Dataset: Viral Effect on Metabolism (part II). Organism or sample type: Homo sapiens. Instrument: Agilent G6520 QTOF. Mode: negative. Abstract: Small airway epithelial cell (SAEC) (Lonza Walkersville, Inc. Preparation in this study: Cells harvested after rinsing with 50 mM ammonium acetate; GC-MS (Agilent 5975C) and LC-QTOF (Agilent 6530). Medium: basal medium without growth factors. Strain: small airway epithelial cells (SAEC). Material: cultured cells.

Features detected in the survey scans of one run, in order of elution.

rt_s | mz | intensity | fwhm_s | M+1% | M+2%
575 | 906.877 | 2.1e3 | 65 | - | -
576 | 218.103 | 3.1e3 | 75 | - | -
577 | 526.883 | 3.8e3 | 60 | - | -
577 | 687.020 | 2.3e3 | 65 | - | -
577 | 323.106 | 2.1e3 | 7 | - | -
577 | 265.028 | 1.9e3 | 32 | - | -
577 | 676.044 | 1.9e3 | 78 | - | -
577 | 995.080 | 1.7e3 | 76 | - | -
578 | 274.051 | 4.4e3 | 127 | - | -
578 | 588.836 | 2.4e3 | 59 | - | -
578 | 474.920 | 2.2e3 | 59 | - | -
578 | 471.925 | 1.9e3 | 64 | - | -
578 | 850.915 | 1.8e3 | 74 | - | -
578 | 618.086 | 1.7e3 | 98 | - | -
579 | 248.043 | 3.6e3 | 94 | - | -
579 | 185.994 | 3.3e3 | 84 | - | -
579 | 233.002 | 2.2e3 | 15 | - | -
579 | 792.956 | 2.0e3 | 74 | - | -
579 | 734.002 | 1.8e3 | 76 | - | -
580 | 419.083 | 2.6e3 | 61 | - | -
580 | 266.804 | 2.0e3 | 17 | - | -
580 | 994.079 | 1.8e3 | 86 | - | -
581 | 115.022 | 3.5e3 | 50 | - | -
581 | 426.940 | 1.9e3 | 63 | - | -
581 | 579.159 | 1.9e3 | 12 | - | -
581 | 170.833 | 1.9e3 | 65 | - | -
582 | 134.894 | 4.0e3 | 61 | - | -
583 | 199.805 | 4.7e3 | 68 | - | -
584 | 354.010 | 5.0e3 | 78 | - | -
584 | 146.983 | 4.7e3 | 86 | - | -
584 | 257.819 | 2.0e3 | 72 | - | -
585 | 235.060 | 4.0e3 | 12 | - | -
585 | 407.064 | 2.5e3 | 115 | - | -
585 | 269.247 | 1.8e3 | 7 | - | -
586 | 876.169 | 4.7e3 | 102 | - | -
586 | 672.049 | 3.8e3 | 80 | - | -
586 | 559.125 | 3.7e3 | 96 | - | -
586 | 188.045 | 3.4e3 | 53 | - | -
586 | 1010.029 | 2.4e3 | 84 | 39 | -
587 | 313.021 | 2.7e3 | 71 | - | -
587 | 152.883 | 2.5e3 | 67 | - | -
587 | 635.353 | 2.4e3 | 82 | - | -
587 | 390.821 | 2.0e3 | 122 | - | -
587 | 468.240 | 1.8e3 | 68 | - | -
588 | 1194.208 | 2.1e3 | 99 | - | -
588 | 428.937 | 1.9e3 | 69 | - | -
588 | 276.049 | 1.9e3 | 41 | - | -
589 | 325.017 | 1.8e3 | 22 | - | -
589 | 316.062 | 1.7e3 | 15 | - | -
590 | 1191.209 | 3.8e3 | 103 | - | -
590 | 957.969 | 2.3e3 | 90 | - | -
590 | 472.247 | 2.0e3 | 73 | - | -
590 | 255.822 | 1.8e3 | 78 | - | -
591 | 689.017 | 2.2e3 | 72 | - | -
592 | 934.127 | 3.4e3 | 93 | - | -
592 | 502.246 | 2.4e3 | 130 | - | -
592 | 746.976 | 1.8e3 | 73 | - | -
593 | 368.982 | 2.6e3 | 59 | - | -
594 | 311.024 | 5.1e3 | 83 | - | -
594 | 629.061 | 3.6e3 | 72 | - | -
594 | 1136.250 | 2.9e3 | 106 | - | -
594 | 661.367 | 2.5e3 | 82 | - | -
595 | 323.099 | 1.8e3 | 9 | - | -
596 | 148.981 | 2.0e3 | 65 | - | -
596 | 949.098 | 1.9e3 | 82 | - | -
597 | 390.825 | 1.8e3 | 4 | - | -
598 | 1193.206 | 5.2e3 | 103 | - | -
598 | 1137.246 | 2.9e3 | 105 | 35 | -
598 | 631.059 | 2.7e3 | 75 | - | -
598 | 1195.204 | 2.6e3 | 101 | 46 | -
598 | 487.277 | 2.5e3 | 56 | - | -
599 | 877.165 | 4.3e3 | 101 | - | -
599 | 573.101 | 2.4e3 | 61 | - | -
599 | 891.140 | 2.1e3 | 51 | - | -
599 | 370.979 | 2.0e3 | 66 | - | -
599 | 515.283 | 2.0e3 | 34 | - | -
600 | 874.172 | 5.3e3 | 103 | - | -
600 | 322.074 | 2.4e3 | 84 | - | -
600 | 503.257 | 2.3e3 | 83 | - | -
601 | 235.064 | 4.2e3 | 7 | - | -
601 | 1079.289 | 2.0e3 | 78 | - | -
602 | 571.102 | 4.3e3 | 73 | - | -
602 | 831.184 | 3.5e3 | 56 | 40 | -
603 | 318.039 | 2.5e3 | 60 | - | -
603 | 889.142 | 2.1e3 | 61 | - | -
604 | 1091.265 | 2.1e3 | 37 | - | -
606 | 203.056 | 4.3e3 | 24 | - | -
607 | 637.079 | 2.6e3 | 5 | - | -
607 | 833.182 | 2.3e3 | 62 | - | -
608 | 401.018 | 1.9e3 | 35 | - | -
609 | 357.025 | 5.0e3 | 4 | - | -
609 | 249.041 | 4.6e3 | 14 | - | -
609 | 524.297 | 3.7e3 | 18 | 54 | -
609 | 895.152 | 2.2e3 | 12 | - | -
609 | 463.139 | 2.0e3 | 30 | - | -
611 | 837.191 | 4.6e3 | 18 | 37 | -
612 | 661.095 | 4.0e3 | 23 | - | -
612 | 839.203 | 2.9e3 | 10 | - | -
612 | 305.021 | 1.9e3 | 42 | - | -
613 | 1034.309 | 2.5e3 | 23 | 94 | -
613 | 683.077 | 2.1e3 | 22 | - | -
613 | 275.102 | 1.7e3 | 15 | - | -
614 | 241.092 | 2.9e3 | 30 | - | -
614 | 322.075 | 2.2e3 | 11 | - | -
615 | 136.008 | 5.2e3 | 37 | - | -
616 | 1033.308 | 5.7e3 | 23 | - | -
616 | 661.169 | 3.0e3 | 20 | - | -
616 | 685.136 | 2.7e3 | 15 | - | -
616 | 479.183 | 2.2e3 | 43 | - | -
617 | 281.099 | 3.4e3 | 24 | - | -
617 | 406.181 | 3.0e3 | 24 | - | -
617 | 487.181 | 2.5e3 | 22 | - | -
618 | 601.155 | 4.8e3 | 18 | 33 | -
618 | 665.263 | 3.9e3 | 17 | 32 | -
618 | 1123.298 | 3.8e3 | 14 | 48 | 37
618 | 542.143 | 3.4e3 | 18 | - | -
618 | 389.119 | 3.3e3 | 28 | - | -
618 | 1097.273 | 2.7e3 | 17 | - | -
618 | 687.237 | 2.7e3 | 20 | - | -
618 | 419.058 | 2.1e3 | 16 | - | -
619 | 648.193 | 4.6e3 | 20 | - | -
619 | 795.206 | 2.4e3 | 17 | - | -
620 | 337.051 | 5.6e3 | 23 | - | -
620 | 335.067 | 4.7e3 | 26 | - | -
620 | 1145.279 | 2.4e3 | 14 | - | -
620 | 908.273 | 2.3e3 | 17 | - | -
620 | 745.422 | 2.1e3 | 31 | - | -
620 | 233.043 | 1.9e3 | 7 | - | -
620 | 509.150 | 1.9e3 | 22 | - | -
620 | 619.111 | 1.8e3 | 18 | - | -
620 | 535.300 | 1.8e3 | 16 | - | -
621 | 381.066 | 5.5e3 | 26 | - | -
621 | 885.198 | 4.8e3 | 17 | 35 | -
621 | 535.129 | 3.8e3 | 22 | - | -
621 | 425.060 | 3.1e3 | 16 | - | -
621 | 865.477 | 2.4e3 | 26 | - | -
621 | 921.176 | 2.2e3 | 21 | - | -
621 | 771.222 | 1.9e3 | 20 | - | -
621 | 923.166 | 1.8e3 | 8 | - | -
622 | 435.123 | 5.4e3 | 24 | - | -
622 | 410.098 | 5.0e3 | 24 | - | -
622 | 863.492 | 4.6e3 | 24 | 59 | -
622 | 483.100 | 4.2e3 | 25 | - | -
622 | 688.374 | 3.1e3 | 39 | - | -
622 | 672.376 | 3.0e3 | 27 | 54 | -
622 | 670.178 | 2.9e3 | 18 | - | -
622 | 300.069 | 2.7e3 | 19 | - | -
622 | 715.412 | 2.7e3 | 30 | - | -
622 | 663.085 | 2.4e3 | 27 | - | -
622 | 543.139 | 2.2e3 | 20 | - | -
622 | 525.312 | 2.1e3 | 12 | - | -
622 | 269.245 | 2.1e3 | 30 | - | -
622 | 649.196 | 1.8e3 | 17 | - | -
623 | 146.101 | 5.4e3 | 54 | - | -
623 | 907.180 | 3.0e3 | 14 | - | -
623 | 518.185 | 2.6e3 | 22 | - | -
623 | 258.055 | 2.4e3 | 22 | - | -
623 | 505.084 | 2.3e3 | 23 | - | -
623 | 493.125 | 2.2e3 | 20 | - | -
623 | 703.382 | 2.1e3 | 31 | - | -
623 | 357.206 | 2.1e3 | 10 | - | -
623 | 417.068 | 1.9e3 | 26 | - | -
623 | 661.352 | 1.8e3 | 19 | - | -
623 | 337.229 | 1.8e3 | 7 | - | -
623 | 313.079 | 1.8e3 | 12 | - | -
624 | 451.162 | 4.7e3 | 28 | - | -
624 | 467.152 | 4.5e3 | 23 | - | -
624 | 837.474 | 3.2e3 | 27 | 61 | -
624 | 717.400 | 3.1e3 | 31 | - | -
624 | 507.066 | 2.7e3 | 23 | - | -
624 | 201.029 | 2.4e3 | 42 | - | -
624 | 731.083 | 2.4e3 | 16 | 137 | -
624 | 674.360 | 2.2e3 | 35 | 59 | 90
624 | 633.300 | 2.0e3 | 16 | - | -
625 | 275.050 | 5.5e3 | 36 | - | -
625 | 704.372 | 3.9e3 | 26 | - | -
625 | 211.064 | 3.2e3 | 59 | - | -
625 | 422.996 | 3.1e3 | 32 | - | -
625 | 359.031 | 3.0e3 | 25 | - | -
625 | 511.139 | 2.3e3 | 21 | - | -
625 | 647.349 | 2.2e3 | 35 | - | -
625 | 753.063 | 2.1e3 | 11 | - | -
625 | 730.392 | 2.0e3 | 25 | - | -
625 | 716.403 | 1.9e3 | 20 | - | -
625 | 430.973 | 1.8e3 | 9 | - | -
626 | 590.255 | 3.8e3 | 23 | - | -
626 | 432.082 | 3.8e3 | 17 | - | -
626 | 533.124 | 3.1e3 | 22 | - | -
626 | 394.979 | 2.4e3 | 12 | - | -
626 | 641.091 | 2.4e3 | 19 | - | -
626 | 322.076 | 1.9e3 | 10 | - | -
627 | 267.094 | 4.6e3 | 43 | - | -
627 | 547.214 | 4.3e3 | 34 | 36 | -
627 | 447.041 | 3.5e3 | 18 | - | -
627 | 419.054 | 2.8e3 | 17 | - | -
627 | 719.398 | 2.6e3 | 29 | 45 | -
627 | 690.389 | 2.6e3 | 32 | - | -
627 | 718.396 | 2.2e3 | 29 | - | -
627 | 691.380 | 2.2e3 | 34 | - | -
627 | 633.305 | 1.9e3 | 10 | - | -
